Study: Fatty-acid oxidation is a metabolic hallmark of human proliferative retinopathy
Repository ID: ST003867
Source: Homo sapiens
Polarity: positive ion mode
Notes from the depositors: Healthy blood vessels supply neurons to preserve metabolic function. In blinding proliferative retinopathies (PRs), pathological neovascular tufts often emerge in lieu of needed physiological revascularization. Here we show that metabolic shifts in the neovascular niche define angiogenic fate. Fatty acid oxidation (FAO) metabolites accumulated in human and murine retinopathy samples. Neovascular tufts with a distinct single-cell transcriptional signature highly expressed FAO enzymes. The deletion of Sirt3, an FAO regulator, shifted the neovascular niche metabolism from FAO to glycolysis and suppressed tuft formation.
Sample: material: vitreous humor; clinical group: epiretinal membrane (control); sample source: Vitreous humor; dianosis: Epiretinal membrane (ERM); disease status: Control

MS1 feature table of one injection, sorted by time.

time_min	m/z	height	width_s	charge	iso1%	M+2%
6.50	84.960	5.9e4	36	-	-	-
6.50	144.102	5.7e4	3	-	-	-
6.50	172.170	5.2e4	9	-	-	-
6.51	217.107	5.6e5	7	-	-	-
6.51	136.048	4.6e5	2	-	-	-
6.51	129.052	1.1e5	17	-	-	-
6.51	213.178	8.8e4	3	2	24	-
6.51	681.495	6.6e4	6	2	71	-
6.51	142.159	4.6e4	3	-	-	-
6.52	475.326	8.1e5	4	1	25	-
6.52	498.402	1.9e5	4	1	27	-
6.52	151.097	1.1e5	50	-	-	-
6.52	239.089	5.8e4	24	-	-	-
6.53	83.060	7.8e5	21	-	-	-
6.53	87.055	5.7e5	9	-	-	-
6.53	186.149	8.1e4	4	-	-	-
6.53	360.150	6.2e4	7	-	-	-
6.53	74.097	5.7e4	4	-	-	-
6.54	138.091	2.8e5	6	-	-	-
6.54	144.138	1.0e5	5	-	-	-
6.54	476.307	9.5e4	7	-	-	-
6.55	156.138	9.0e5	4	1	8	-
6.55	141.000	7.7e5	47	-	-	-
6.55	100.076	4.7e5	75	-	-	-
6.55	149.107	2.5e5	3	1	10	-
6.56	83.086	3.5e5	4	-	-	-
6.56	214.084	1.0e5	12	-	-	-
6.56	300.885	7.9e4	24	-	-	-
6.56	138.128	6.0e4	42	-	-	-
6.57	667.479	1.9e5	4	2	45	-
6.57	114.660	9.0e4	2	-	-	-
6.57	113.477	8.4e4	3	-	-	-
6.57	177.075	2.5e5	5	-	-	-
6.57	152.022	2.4e5	5	-	-	-
6.57	358.311	1.6e5	3	2	56	-
6.57	173.081	1.1e5	81	-	-	-
6.57	279.174	8.1e4	2	-	-	-
6.57	228.122	7.9e4	3	-	-	-
6.57	160.133	5.5e4	7	-	-	-
6.58	86.071	5.9e5	4	-	-	-
6.58	137.045	3.4e5	4	-	-	-
6.58	250.104	1.1e5	4	-	-	-
6.58	158.118	7.3e4	5	-	-	-
6.59	146.154	2.5e5	4	-	-	-
6.59	219.013	1.2e5	5	-	-	-
6.59	171.101	4.9e4	7	-	-	-
6.60	114.069	8.0e5	2	-	-	-
6.60	184.986	3.2e5	3	-	-	-
6.60	217.015	2.9e5	6	-	-	-
6.60	159.969	2.7e5	3	-	-	-
6.60	110.020	2.2e5	3	-	-	-
6.60	139.988	1.7e5	4	-	-	-
6.60	143.959	1.5e5	5	-	-	-
6.60	181.988	1.5e5	4	-	-	-
6.60	186.981	1.4e5	4	-	-	-
6.60	113.964	1.3e5	5	-	-	-
6.60	130.086	1.0e5	37	-	-	-
6.60	98.512	8.8e4	4	-	-	-
6.60	214.095	8.4e4	19	-	-	-
6.60	214.084	7.8e4	4	-	-	-
6.61	357.348	1.9e5	4	1	28	-
6.61	111.092	7.9e4	30	-	-	-
6.62	249.061	6.4e5	4	1	12	-
6.62	136.112	2.1e5	4	-	-	-
6.62	427.390	6.0e4	3	-	-	-
6.62	449.371	5.8e4	4	-	-	-
6.62	307.020	5.3e4	4	-	-	-
6.62	130.098	5.3e4	34	-	-	-
6.62	385.036	5.2e4	4	-	-	-
6.62	144.081	5.1e4	4	-	-	-
6.62	157.076	5.0e4	4	-	-	-
6.62	703.508	4.9e4	5	-	-	-
6.63	217.107	5.3e5	4	-	-	-
6.63	159.092	1.3e5	4	-	-	-
6.63	146.060	9.2e4	4	-	-	-
6.64	165.114	4.6e5	9	-	-	-
6.64	227.079	2.1e5	3	-	-	-
6.64	782.570	1.9e5	4	1	51	-
6.64	130.065	5.5e4	7	-	-	-
6.64	70.065	4.7e4	16	-	-	-
6.64	267.112	2.8e5	7	-	-	-
6.65	184.145	1.4e5	15	-	-	-
6.65	113.060	9.2e4	45	-	-	-
6.65	289.094	7.9e4	5	-	-	-
6.66	146.980	6.3e5	11	-	-	-
6.66	303.884	6.2e4	9	-	-	-
6.67	784.586	8.1e4	4	1	57	-
6.68	146.092	2.4e5	3	-	-	-
6.68	786.602	1.6e5	4	1	45	-
6.68	190.144	6.0e4	4	-	-	-
6.69	155.154	2.8e5	4	1	11	-
6.69	172.133	1.8e5	5	1	10	-
6.69	421.340	1.5e5	5	1	23	-
6.69	788.617	5.8e4	5	1	64	-
6.69	689.492	5.7e4	5	2	76	-
6.70	217.107	5.7e5	13	-	-	-
6.70	184.986	2.5e5	5	-	-	-
6.70	158.961	1.8e5	7	-	-	-
6.70	171.993	1.3e5	3	-	-	-
6.70	143.959	1.1e5	3	-	-	-
6.70	130.966	1.1e5	4	-	-	-
6.70	399.358	8.0e4	5	1	26	-
6.70	249.970	6.9e4	6	-	-	-
6.70	181.988	6.7e4	5	-	-	-
6.70	169.977	6.0e4	6	-	-	-
6.70	208.944	5.9e4	7	-	-	-
6.71	199.988	7.5e4	5	-	-	-
6.71	236.939	7.1e4	6	-	-	-
6.71	214.085	6.7e4	4	-	-	-
6.71	760.586	4.5e5	4	1	49	11
6.71	758.570	2.4e5	4	1	48	-
6.71	147.993	7.1e4	9	-	-	-
6.71	313.882	6.9e4	9	-	-	-
6.72	144.138	8.5e5	2	-	-	-
6.73	214.084	7.8e4	10	-	-	-
6.73	82.945	7.7e4	12	-	-	-
6.73	209.092	5.5e4	4	-	-	-
6.74	329.316	2.6e5	4	1	24	-
6.74	130.050	1.2e5	8	-	-	-
6.74	85.040	5.5e4	4	-	-	-
6.74	286.028	5.0e4	7	-	-	-
6.74	260.949	4.8e4	13	-	-	-
6.75	174.014	4.0e5	7	1	5	-
6.75	354.015	5.9e4	6	-	-	-
6.75	231.973	5.4e4	6	-	-	-
6.76	102.128	3.5e5	6	1	6	-
6.76	268.155	3.3e5	4	1	13	-
6.76	120.066	5.5e4	23	-	-	-
6.76	734.570	5.2e4	4	-	-	-
6.76	242.001	5.0e4	6	-	-	-
6.77	114.091	7.1e5	42	-	-	-
6.77	319.167	1.2e5	5	1	20	-
6.78	162.113	1.4e5	2	-	-	-
6.78	128.951	8.2e4	8	-	-	-
6.78	120.081	3.5e5	2	-	-	-
6.78	309.989	7.7e4	6	-	-	-
6.78	104.107	7.2e4	3	-	-	-
6.78	520.333	5.6e4	5	1	33	-
6.78	146.154	5.5e4	3	-	-	-
6.78	124.076	5.2e4	6	-	-	-
6.78	184.090	5.2e4	3	-	-	-
6.79	270.978	3.2e5	6	1	5	-
6.79	315.004	8.9e4	10	-	-	-
6.79	129.139	4.9e4	5	-	-	-
6.80	128.131	7.0e5	2	-	-	-
6.80	199.181	3.8e5	43	-	-	-
6.80	274.086	5.8e4	6	-	-	-
6.81	215.175	7.1e4	3	-	-	-
6.82	127.125	5.6e5	2	-	-	-
6.82	393.309	5.0e5	4	1	23	-
6.82	371.327	2.0e5	5	1	22	-
6.82	346.025	1.7e5	6	1	16	-
6.83	263.197	1.9e5	5	1	12	-
6.83	462.147	7.6e4	42	-	-	-
6.83	177.106	4.8e4	3	-	-	-
6.83	278.038	4.7e4	5	-	-	-
6.83	465.099	4.7e4	3	-	-	-
6.84	88.076	6.7e5	5	1	4	-
6.84	364.121	3.8e5	2	-	-	-
6.84	149.060	3.3e5	6	1	9	-
6.84	172.133	3.0e5	6	1	10	41
6.84	203.053	2.2e5	4	-	-	-
6.84	131.049	1.8e5	4	-	-	-
6.84	397.111	1.5e5	3	-	-	-
6.84	190.144	9.2e4	5	-	-	-
6.84	592.222	7.5e4	3	-	-	-
6.84	172.124	7.5e4	4	-	-	-
6.84	390.051	7.4e4	5	-	-	-
6.84	276.059	5.0e4	5	-	-	-
6.84	217.094	3.2e5	5	-	-	-
6.84	405.162	2.9e5	4	1	18	-
6.84	413.212	1.8e5	4	1	17	-
6.84	473.149	1.2e5	4	-	-	-
6.84	190.086	7.5e4	4	-	-	-
6.84	600.273	7.4e4	4	-	-	-
6.84	166.089	7.3e4	3	-	-	-
6.84	103.054	7.3e4	4	-	-	-
6.84	166.090	7.3e4	4	-	-	-
6.84	286.088	7.1e4	5	-	-	-
6.84	188.068	6.5e4	3	-	-	-
6.84	330.114	5.7e4	6	-	-	-
6.84	344.047	4.9e4	5	-	-	-
6.85	118.065	5.2e5	20	-	-	-
6.85	157.110	2.4e5	4	-	-	-
6.85	260.107	2.2e5	4	-	-	-
6.85	132.077	2.0e5	4	-	-	-
6.85	158.961	1.8e5	3	-	-	-
6.85	162.113	1.6e5	4	-	-	-
6.85	184.986	1.5e5	3	-	-	-
6.85	126.119	1.4e5	4	-	-	-
6.85	109.092	1.3e5	4	-	-	-
6.85	118.086	1.3e5	3	-	-	-
6.85	175.119	1.1e5	5	-	-	-
6.85	196.119	1.1e5	4	-	-	-
6.85	171.993	9.6e4	3	-	-	-
6.85	156.104	8.6e4	4	-	-	-
6.85	110.098	7.3e4	4	-	-	-
6.85	198.137	7.2e4	4	-	-	-
6.85	365.106	6.3e4	6	-	-	-
6.85	138.093	6.1e4	4	-	-	-
6.85	113.087	4.8e4	4	-	-	-
6.85	204.123	4.7e4	7	-	-	-
6.86	137.087	1.2e5	4	-	-	-
6.86	392.288	6.8e4	43	-	-	-
6.86	481.199	6.6e4	4	-	-	-
6.86	166.082	5.7e4	4	-	-	-
6.87	354.075	2.4e5	6	-	-	-
6.87	406.132	1.2e5	5	-	-	-
6.87	445.120	7.7e4	44	-	-	-
6.88	398.102	8.0e4	6	-	-	-
6.88	234.074	5.5e4	5	-	-	-
6.89	421.156	7.5e4	3	-	-	-
6.91	301.285	7.9e5	4	1	16	-
6.91	122.096	3.1e5	6	1	8	-
6.91	162.113	1.3e5	2	-	-	-
6.91	97.076	6.7e4	10	-	-	-
6.91	136.076	7.5e5	5	1	8	-
6.91	123.044	1.6e5	4	-	-	-
6.91	147.044	9.7e4	4	-	-	-
6.91	119.049	7.4e4	4	-	-	-
6.91	429.101	7.1e4	3	-	-	-
6.91	351.991	5.5e4	4	-	-	-
6.92	362.020	2.7e5	4	1	14	-
6.92	294.033	7.9e4	5	-	-	-
6.92	406.046	7.2e4	4	-	-	-
6.92	208.154	5.9e4	23	-	-	-
6.93	83.060	6.3e5	17	-	-	-
6.95	112.039	6.6e4	5	-	-	-
6.96	174.149	9.0e5	5	1	8	-
6.96	214.084	6.1e4	7	-	-	-
6.98	176.165	7.6e4	5	-	-	-
6.98	320.149	6.2e4	30	-	-	-
6.98	270.978	3.2e5	13	-	-	-
6.98	300.885	7.4e4	11	-	-	-
6.98	194.115	7.3e4	13	-	-	-
6.98	436.860	5.3e4	21	-	-	-
6.99	365.278	6.1e5	7	1	21	-
6.99	343.296	3.5e5	4	1	17	-
6.99	88.112	9.1e4	32	-	-	-
6.99	240.232	7.2e4	5	-	-	-
6.99	113.964	5.0e4	5	-	-	-
7.00	233.079	4.7e4	27	-	-	-
7.01	158.154	3.7e5	5	1	8	-
7.03	144.982	9.4e5	31	-	-	-
7.03	188.165	1.6e5	5	1	11	-
7.03	147.993	1.5e5	7	-	-	-
7.03	149.991	6.4e4	7	-	-	-
7.04	90.977	5.0e5	17	-	-	-
7.05	132.102	9.5e5	3	-	-	-
7.05	90.091	7.4e5	4	1	4	-
7.05	214.085	8.0e4	5	-	-	-
7.05	214.095	6.8e4	31	-	-	-
7.06	111.055	5.0e4	16	-	-	-
7.08	116.082	3.1e5	6	-	-	-
7.09	312.041	5.8e5	5	1	10	-
7.09	397.130	1.1e5	4	1	15	-
7.09	356.067	8.8e4	5	-	-	-
7.09	302.012	5.7e4	5	-	-	-
7.10	263.197	1.8e5	4	1	12	-
7.10	184.986	1.3e5	3	-	-	-
7.10	244.053	1.0e5	4	-	-	-
7.10	329.142	9.5e4	4	-	-	-
7.10	192.040	6.6e4	4	-	-	-
7.10	139.988	5.9e4	3	-	-	-
7.10	389.984	5.7e4	3	-	-	-
7.10	143.959	5.1e4	4	-	-	-
7.10	448.016	5.1e4	5	-	-	-
7.10	140.996	4.8e4	3	-	-	-
7.10	321.996	4.6e4	4	-	-	-
7.10	254.009	4.6e4	4	-	-	-
7.11	516.003	4.8e4	5	-	-	-
7.12	130.109	1.6e5	37	-	-	-
7.12	273.254	1.1e5	4	-	-	-
7.12	131.082	6.6e4	13	-	-	-
7.13	128.143	2.0e5	5	1	11	-
7.13	124.112	1.2e5	41	-	-	-
7.14	118.123	6.3e4	21	-	-	-
7.15	226.144	1.4e5	4	-	-	-
7.15	420.332	5.6e4	41	-	-	-
7.16	174.149	5.0e5	4	-	-	-
7.16	304.894	9.6e4	22	-	-	-
7.16	167.093	6.2e4	5	-	-	-
7.18	83.060	5.8e5	11	-	-	-
7.18	194.022	5.6e5	5	1	5	4
7.18	133.032	5.6e5	5	1	5	4
7.18	104.053	2.0e5	4	-	-	-
7.18	156.138	6.1e4	6	-	-	-
7.18	231.116	5.4e4	41	-	-	-
7.19	203.223	1.7e5	32	-	-	-
7.19	329.997	1.7e5	4	-	-	-
7.21	88.076	2.0e5	10	-	-	-
7.21	152.071	1.5e5	5	1	11	-
7.21	128.082	8.9e4	5	-	-	-
7.23	312.041	3.9e5	6	1	9	-
7.23	145.108	5.6e4	13	-	-	-
7.24	288.922	6.8e4	10	-	-	-
7.25	75.100	6.6e5	9	-	-	-
7.25	118.065	4.7e5	10	-	-	-
7.26	216.923	3.1e5	11	-	-	-
7.26	115.087	1.1e5	4	-	-	-
7.26	147.993	8.1e4	4	-	-	-
7.26	186.008	5.4e4	6	-	-	-
7.27	217.107	5.5e5	28	-	-	-
7.27	116.107	1.0e5	4	-	-	-
7.27	218.920	9.2e4	12	-	-	-
7.27	352.898	6.8e4	4	-	-	-
7.27	214.095	6.3e4	7	-	-	-
7.27	420.885	6.1e4	3	-	-	-
7.28	156.100	2.2e5	3	-	-	-
7.28	104.107	1.8e5	4	-	-	-
7.28	202.069	1.4e5	2	-	-	-
7.28	203.053	1.2e5	2	-	-	-
7.28	242.926	1.1e5	10	-	-	-
7.28	148.087	7.6e4	7	-	-	-
7.29	245.222	7.3e4	5	-	-	-
7.29	365.105	6.6e4	2	-	-	-
7.30	793.544	7.2e4	4	-	-	-
7.31	725.557	1.0e5	3	1	39	-
7.32	261.110	6.4e4	10	-	-	-
7.33	158.967	4.3e5	6	-	-	-
7.33	158.958	3.0e5	5	-	-	-
7.33	216.923	2.2e5	7	-	-	-
7.33	430.894	1.8e5	6	-	-	-
7.33	498.881	1.7e5	3	-	-	-
7.33	158.737	7.2e4	3	-	-	-
7.34	737.859	1.5e5	6	-	-	-
7.34	703.365	1.3e5	5	-	-	-
7.34	220.167	6.3e4	7	-	-	-
7.35	157.084	6.3e5	9	-	-	-
7.35	185.115	5.3e5	7	-	-	-
7.35	129.052	3.2e5	11	-	-	-
7.35	239.089	2.4e5	8	-	-	-
7.35	93.203	2.1e5	4	-	-	-
7.35	159.192	1.9e5	5	-	-	-
7.35	413.267	1.4e5	5	-	-	-
7.35	78.094	9.1e4	6	-	-	-
7.35	108.311	6.1e4	4	-	-	-
7.35	171.099	4.6e4	9	-	-	-
7.36	70.540	4.6e5	5	-	-	-
7.36	227.340	3.9e5	6	-	-	-
7.36	78.094	3.4e5	5	-	-	-
7.36	193.131	1.9e5	4	-	-	-
7.36	301.141	1.5e5	5	-	-	-
7.36	100.757	1.5e5	5	-	-	-
7.36	70.540	1.1e5	6	-	-	-
7.36	124.724	6.1e4	6	-	-	-
7.37	736.857	9.4e5	5	-	-	-
7.37	771.353	4.4e5	4	-	-	-
7.37	668.870	2.9e5	4	-	-	-
7.37	85.648	2.6e5	5	-	-	-
7.37	226.565	2.4e5	6	-	-	-
7.37	305.157	2.4e5	9	-	-	-
7.37	107.727	1.7e5	5	-	-	-
7.37	250.051	1.6e5	4	-	-	-
7.37	226.562	1.4e5	5	-	-	-
7.37	85.648	8.4e4	5	-	-	-
7.37	93.202	6.7e4	5	-	-	-
7.37	226.409	5.9e4	5	-	-	-
7.37	363.713	5.9e4	4	-	-	-
7.38	737.359	2.7e5	6	-	-	-
7.38	226.859	2.6e5	5	-	-	-
7.38	90.730	1.5e5	5	-	-	-
7.38	228.621	6.7e4	6	-	-	-
7.38	100.756	5.9e4	4	-	-	-
7.39	226.942	5.2e5	5	-	-	-
7.39	226.964	2.8e5	6	-	-	-
7.39	199.991	2.8e5	6	-	-	-
7.39	261.131	1.6e5	7	-	-	-
7.39	225.300	1.0e5	6	-	-	-
7.39	245.222	1.0e5	3	-	-	-
7.39	86.096	3.0e5	4	-	-	-
7.40	261.110	1.1e5	4	-	-	-
7.40	218.110	5.8e4	8	-	-	-
7.41	88.076	5.9e5	2	-	-	-
7.43	210.053	4.9e5	4	-	-	-
7.43	473.089	1.2e5	4	-	-	-
7.43	270.123	8.3e4	4	-	-	-
7.43	119.085	7.2e4	6	-	-	-
7.43	405.101	6.7e4	4	-	-	-
7.43	304.894	6.0e4	4	-	-	-
7.43	182.058	5.8e4	2	-	-	-
7.43	124.112	5.4e4	9	-	-	-
7.44	217.105	1.8e5	6	-	-	-
7.44	288.922	4.7e4	12	-	-	-
7.45	285.100	3.3e5	3	1	20	-
7.45	245.186	9.5e4	3	-	-	-
7.46	70.065	3.4e5	2	-	-	-
7.46	173.079	1.7e5	8	-	-	-
7.46	141.000	6.8e5	6	-	-	-
7.46	123.092	8.4e4	14	-	-	-
7.46	487.244	6.7e4	5	-	-	-
7.46	89.073	6.3e4	4	-	-	-
7.47	207.990	5.7e4	6	-	-	-
7.47	236.162	4.8e4	12	-	-	-
7.49	126.136	9.2e5	2	-	-	-
7.49	80.131	7.4e5	2	-	-	-
7.49	144.982	6.0e5	6	-	-	-
7.49	132.102	4.3e5	8	-	-	-
7.49	130.159	3.0e5	8	-	-	-
7.50	185.165	1.7e5	4	-	-	-
